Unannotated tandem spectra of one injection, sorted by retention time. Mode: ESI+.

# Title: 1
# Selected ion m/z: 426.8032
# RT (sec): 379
90.0566[511]
183.1759[37]
223.1401[136]
225.1500[59]
241.1478[126]
243.1630[50]
259.1593[190]
261.1769[46]
266.1805[576]
267.1821[105]
272.2249[120]
277.1717[41]
282.1764[48]
284.1905[1000]
285.1952[166]
286.1866[37]
288.1858[42]
302.2021[788]
303.2038[154]
310.1693[736]
311.1728[125]
320.2119[110]
328.1803[976]
329.1826[178]
332.1712[44]
346.1908[270]
347.1937[49]
399.2169[120]
//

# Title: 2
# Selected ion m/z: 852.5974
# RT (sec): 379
133.0868[36]
177.1141[23]
254.2116[24]
272.2237[28]
277.2169[26]
310.1703[109]
311.1275[167]
311.1729[20]
316.1870[983]
328.1812[220]
329.1840[39]
346.1913[62]
399.2178[98]
417.2275[20]
493.4082[25]
511.4167[21]
537.3942[55]
581.3837[1000]
582.3865[333]
583.3873[60]
599.3937[55]
735.4888[33]
752.5132[140]
753.5181[67]
757.4703[999]
758.4730[401]
759.4761[70]
//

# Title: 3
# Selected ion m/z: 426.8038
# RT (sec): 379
90.0572[542]
183.1759[66]
223.1377[161]
225.1513[45]
241.1491[219]
243.1635[67]
254.2119[47]
259.1591[171]
261.1726[62]
266.1797[550]
267.1849[142]
272.2247[117]
277.1727[52]
282.1752[52]
284.1912[978]
285.1960[182]
288.1853[52]
302.2008[862]
303.2054[124]
310.1697[622]
311.1743[138]
314.1676[48]
320.2128[130]
328.1798[1000]
329.1850[181]
346.1899[249]
347.1968[44]
399.2173[107]
//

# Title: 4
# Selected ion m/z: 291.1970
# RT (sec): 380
90.0567[91]
95.0897[130]
112.0365[62]
115.0070[54]
116.0114[56]
128.0046[66]
142.9922[93]
146.0134[152]
160.9995[85]
221.1248[66]
223.1394[318]
225.1567[81]
235.0608[82]
239.1329[64]
241.1491[347]
243.1625[81]
254.2127[62]
257.1432[67]
259.1594[371]
261.1765[200]
264.1696[70]
265.1649[51]
266.1791[730]
277.1712[119]
282.1754[106]
283.1486[81]
284.1893[1000]
285.1935[176]
//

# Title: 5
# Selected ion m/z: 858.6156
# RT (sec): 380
316.1868[1000]
317.1902[162]
757.4698[30]
758.4740[68]
759.4760[21]
//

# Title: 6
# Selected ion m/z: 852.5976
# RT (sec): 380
133.0869[29]
177.1139[24]
254.2102[20]
272.2234[31]
277.2177[24]
310.1703[86]
311.1271[203]
312.1291[33]
316.1871[862]
328.1805[159]
329.1828[28]
346.1909[47]
399.2173[67]
493.4060[20]
537.3943[47]
581.3832[734]
582.3879[287]
583.3911[51]
599.3906[45]
735.4862[23]
752.5139[102]
753.5145[59]
757.4702[1000]
758.4738[390]
759.4771[75]
//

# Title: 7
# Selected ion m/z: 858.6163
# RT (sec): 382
316.1869[1000]
317.1902[162]
587.4000[21]
757.4691[40]
758.4750[97]
759.4747[25]
//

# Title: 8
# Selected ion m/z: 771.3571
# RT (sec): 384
89.0606[14]
133.0872[32]
147.0806[11]
149.0967[11]
165.0939[11]
233.1921[11]
277.2219[28]
313.2741[31]
316.1868[23]
321.2477[12]
393.2470[12]
437.2112[12]
498.2569[58]
499.2578[9]
501.3186[14]
651.4272[15]
669.4025[20]
670.4122[24]
671.4301[51]
691.4584[18]
700.4376[27]
768.3580[13]
768.4891[11]
769.4020[11]
771.3561[1000]
//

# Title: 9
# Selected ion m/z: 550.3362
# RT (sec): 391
311.1228[31]
500.2957[66]
500.8018[40]
547.3600[30]
550.3354[1000]
//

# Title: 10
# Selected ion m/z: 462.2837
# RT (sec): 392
81.0721[50]
124.0801[51]
165.0946[52]
447.2683[71]
462.2837[1000]
//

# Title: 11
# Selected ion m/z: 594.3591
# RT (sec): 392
102.0691[38]
165.0916[42]
311.1346[34]
312.1658[32]
478.2864[33]
579.3540[35]
591.0119[60]
591.3488[47]
592.0157[34]
592.3593[38]
594.3624[1000]
//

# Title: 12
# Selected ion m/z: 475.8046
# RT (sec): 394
89.0621[331]
93.0718[112]
121.0660[1000]
133.0876[740]
144.0777[199]
147.0810[337]
149.0975[119]
165.0916[305]
166.0915[127]
177.1137[418]
199.0950[129]
233.1916[846]
243.1219[126]
271.1546[126]
277.2165[474]
278.2195[112]
331.1745[110]
363.1797[152]
407.2042[430]
408.2087[123]
451.2321[448]
452.2358[160]
//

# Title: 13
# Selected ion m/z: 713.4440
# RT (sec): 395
713.4441[1000]
713.7994[5]
//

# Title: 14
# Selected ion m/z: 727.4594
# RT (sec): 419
727.4597[1000]
//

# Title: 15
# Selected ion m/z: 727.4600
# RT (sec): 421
133.0874[6]
727.4592[1000]
//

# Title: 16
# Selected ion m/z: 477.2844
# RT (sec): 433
165.0925[136]
343.2237[97]
425.3365[36]
474.3475[88]
475.3550[51]
477.2844[1000]
//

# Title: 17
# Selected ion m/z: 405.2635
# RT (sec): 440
403.2437[236]
405.2620[1000]
//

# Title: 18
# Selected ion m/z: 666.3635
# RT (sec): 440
133.0882[29]
155.0123[9]
165.0961[18]
233.1918[14]
277.2142[19]
278.2190[14]
339.2932[23]
607.3829[20]
608.3913[11]
666.3636[1000]
//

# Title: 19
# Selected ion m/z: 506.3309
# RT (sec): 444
208.0438[116]
470.3087[20]
488.3195[1000]
489.3233[332]
490.3228[80]
//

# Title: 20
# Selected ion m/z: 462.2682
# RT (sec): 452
191.1035[64]
208.0425[352]
209.0514[61]
444.2563[695]
445.2598[301]
446.2517[64]
462.2668[1000]
//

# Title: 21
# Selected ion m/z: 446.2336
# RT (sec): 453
151.0768[149]
443.3402[286]
446.2339[1000]
//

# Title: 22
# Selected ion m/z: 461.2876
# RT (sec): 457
127.0412[34]
142.0653[36]
207.0318[81]
208.0443[49]
223.0663[63]
224.0619[37]
225.0440[100]
227.0920[28]
281.0540[64]
299.0632[83]
355.0722[35]
444.2620[53]
445.2666[28]
461.2887[1000]
//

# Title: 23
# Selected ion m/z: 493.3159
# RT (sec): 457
121.0661[32]
121.1016[38]
155.0136[39]
474.3030[111]
475.3139[43]
491.3358[385]
493.3130[1000]
//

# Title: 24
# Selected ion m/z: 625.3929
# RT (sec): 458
393.9704[28]
455.9883[23]
475.9932[29]
477.9887[44]
540.0063[111]
558.0161[37]
622.0288[1000]
623.0326[263]
625.3920[40]
//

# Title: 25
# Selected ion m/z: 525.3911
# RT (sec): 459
89.0606[83]
119.0511[38]
121.0672[42]
150.0676[47]
191.1049[1000]
192.1074[183]
523.8257[39]
525.3890[317]
//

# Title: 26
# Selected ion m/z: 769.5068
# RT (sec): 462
766.5400[10]
769.5064[1000]
//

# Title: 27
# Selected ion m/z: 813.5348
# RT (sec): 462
133.0852[8]
184.0742[6]
809.5634[10]
810.5703[13]
811.5760[5]
813.5337[1000]
//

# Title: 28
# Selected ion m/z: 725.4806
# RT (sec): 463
725.4807[1000]
//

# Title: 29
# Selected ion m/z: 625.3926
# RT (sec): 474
393.9729[32]
455.9882[27]
475.9945[26]
477.9904[56]
540.0064[124]
541.0093[30]
558.0167[39]
622.0284[1000]
623.0314[242]
625.3932[52]
//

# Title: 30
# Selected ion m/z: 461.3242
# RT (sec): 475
149.0930[38]
165.0901[215]
177.0889[38]
219.1344[46]
461.3220[1000]
//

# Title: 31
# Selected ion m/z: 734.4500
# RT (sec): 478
89.0612[55]
133.0881[90]
239.1080[26]
357.2852[19]
375.2248[19]
734.4512[1000]
//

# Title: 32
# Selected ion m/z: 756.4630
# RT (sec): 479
89.0608[39]
133.0880[71]
325.2159[55]
393.2082[39]
712.4399[39]
712.9550[57]
713.4406[94]
756.4619[1000]
//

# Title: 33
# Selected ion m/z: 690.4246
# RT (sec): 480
89.0606[30]
133.0869[44]
687.4265[15]
690.4240[1000]
//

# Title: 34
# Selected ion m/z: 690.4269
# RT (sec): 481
89.0626[37]
128.9567[16]
133.0885[41]
282.2828[15]
283.1331[18]
437.1961[14]
687.4051[20]
687.5896[15]
687.9129[17]
690.4286[1000]
//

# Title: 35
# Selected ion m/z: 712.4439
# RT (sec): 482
121.1064[75]
177.1147[75]
668.4197[89]
668.9187[122]
669.4255[56]
710.5848[52]
712.4404[1000]
//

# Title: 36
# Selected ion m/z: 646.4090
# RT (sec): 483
89.0623[20]
133.0928[27]
177.1183[14]
239.1194[12]
643.3945[15]
646.4070[1000]
//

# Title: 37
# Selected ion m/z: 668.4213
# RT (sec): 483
133.0913[28]
177.1205[21]
199.0999[19]
569.3273[19]
624.3947[29]
624.9018[27]
665.4240[19]
665.9050[27]
668.4210[1000]
//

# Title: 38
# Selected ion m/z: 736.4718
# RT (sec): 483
128.9583[40]
133.0884[72]
144.0140[41]
162.0244[217]
165.0957[481]
166.0975[71]
179.0531[604]
180.0580[49]
233.0640[224]
308.0972[1000]
309.0981[176]
733.4591[38]
734.4601[394]
734.9630[241]
//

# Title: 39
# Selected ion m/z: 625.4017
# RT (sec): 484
393.9784[25]
415.9781[23]
455.9969[26]
476.0031[33]
477.9983[47]
540.0147[122]
541.0179[24]
558.0285[47]
622.0393[1000]
623.0414[256]
625.3990[79]
//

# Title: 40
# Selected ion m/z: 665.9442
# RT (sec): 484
89.0618[528]
128.9557[397]
133.0864[341]
134.0921[315]
277.2206[700]
624.3977[1000]
624.8937[513]
//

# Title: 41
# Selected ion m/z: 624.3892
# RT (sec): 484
393.9755[24]
475.9977[30]
477.9932[38]
540.0100[112]
558.0204[35]
622.0340[1000]
624.3904[69]
//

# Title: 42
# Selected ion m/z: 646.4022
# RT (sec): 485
128.9557[31]
133.0901[59]
216.9258[22]
646.4025[1000]
//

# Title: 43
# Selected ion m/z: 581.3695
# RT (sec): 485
89.0617[55]
184.0767[33]
368.3559[48]
581.3694[1000]
//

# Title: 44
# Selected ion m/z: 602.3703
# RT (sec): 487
128.9538[22]
485.3604[36]
602.3709[1000]
//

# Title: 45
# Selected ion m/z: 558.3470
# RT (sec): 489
89.0623[46]
128.9543[40]
199.0931[32]
226.9550[37]
337.2384[31]
558.3467[1000]
//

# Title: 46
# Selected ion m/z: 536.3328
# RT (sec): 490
497.2831[77]
536.3318[1000]
//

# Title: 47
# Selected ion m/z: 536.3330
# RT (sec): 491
282.2810[64]
497.2827[83]
536.3310[1000]
//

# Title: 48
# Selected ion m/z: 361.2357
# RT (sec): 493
360.3608[253]
361.2349[1000]
361.3621[99]
//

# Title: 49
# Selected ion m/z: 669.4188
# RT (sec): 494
140.0710[33]
631.3732[38]
667.4073[90]
669.4172[1000]
//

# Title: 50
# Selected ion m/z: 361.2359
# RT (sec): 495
248.1066[27]
249.1017[26]
361.2353[1000]
//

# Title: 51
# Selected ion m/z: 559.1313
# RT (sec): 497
90.9760[43]
223.0634[69]
225.0397[81]
225.0581[112]
228.0388[44]
267.0013[50]
283.0496[50]
285.0093[52]
287.0085[94]
299.0635[87]
301.0591[85]
301.2132[379]
302.2111[64]
355.0652[45]
356.0723[94]
357.0721[154]
358.0655[131]
557.3763[44]
559.1324[1000]
//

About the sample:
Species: Homo sapiens
Instrument: maXis
Preparation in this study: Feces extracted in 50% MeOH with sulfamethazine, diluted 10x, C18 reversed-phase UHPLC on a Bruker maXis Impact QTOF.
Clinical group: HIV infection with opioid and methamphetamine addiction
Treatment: with buffer
Extract: 50% methanol
Material: feces
Method: C18 RP-UHPLC, Bruker maXis Impact
Dataset: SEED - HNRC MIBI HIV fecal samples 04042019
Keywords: CMI, SEED, HIV, fecal, Human
MassIVE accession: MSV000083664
